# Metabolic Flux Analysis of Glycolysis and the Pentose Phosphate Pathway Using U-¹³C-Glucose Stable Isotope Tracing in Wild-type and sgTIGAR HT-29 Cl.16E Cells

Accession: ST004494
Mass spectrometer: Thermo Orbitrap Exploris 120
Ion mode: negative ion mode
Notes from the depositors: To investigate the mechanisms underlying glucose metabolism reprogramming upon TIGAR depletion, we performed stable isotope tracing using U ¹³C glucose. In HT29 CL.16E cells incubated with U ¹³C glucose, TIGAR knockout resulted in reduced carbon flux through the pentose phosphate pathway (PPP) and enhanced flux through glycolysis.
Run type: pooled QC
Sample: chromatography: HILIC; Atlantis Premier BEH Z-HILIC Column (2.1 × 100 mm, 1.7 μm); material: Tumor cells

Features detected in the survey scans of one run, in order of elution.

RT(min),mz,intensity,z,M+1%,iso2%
5.57,822.0523,2.2e5,-,-,-
5.57,421.0657,2.1e5,-,-,-
5.57,117.9287,2.0e5,-,-,-
5.57,171.0064,1.4e6,1,5,-
5.57,258.0385,1.2e6,-,-,-
5.57,343.0912,7.7e5,1,13,-
5.57,112.9856,3.8e5,-,-,-
5.57,347.0397,3.4e5,-,-,-
5.57,243.0276,3.3e5,-,-,-
5.57,270.9317,1.3e6,-,-,-
5.57,111.0088,9.1e5,-,-,-
5.57,328.9371,6.2e5,-,-,-
5.57,158.9391,3.1e5,-,-,-
5.57,880.0580,2.2e5,-,-,-
5.58,628.5579,1.3e6,-,-,-
5.58,732.0412,1.2e6,1,22,-
5.58,961.5649,6.3e5,1,28,-
5.58,211.0013,4.1e5,-,-,-
5.58,666.0117,3.4e5,1,12,-
5.58,632.0692,2.8e5,-,-,-
5.58,858.0752,2.5e5,-,-,-
5.58,658.0245,2.4e5,-,-,-
5.58,670.5447,2.2e5,-,-,-
5.58,647.5346,2.1e5,-,-,-
5.58,684.0514,1.7e6,1,27,-
5.58,494.0469,1.2e6,1,23,-
5.58,111.0200,1.2e6,-,-,-
5.58,953.5782,1.1e6,2,62,-
5.58,229.0119,1.1e6,-,-,-
5.58,203.0866,8.7e5,-,-,-
5.58,151.5198,6.6e5,-,-,-
5.58,282.0384,3.6e5,-,-,-
5.58,323.0286,2.9e5,-,-,-
5.58,798.0537,2.6e5,-,-,-
5.58,688.0645,2.5e5,-,-,-
5.58,972.5547,2.4e5,-,-,-
5.58,174.9884,2.2e5,-,-,-
5.58,151.5177,1.8e5,-,-,-
5.59,96.9696,1.5e6,-,-,-
5.59,639.0474,1.4e6,2,40,-
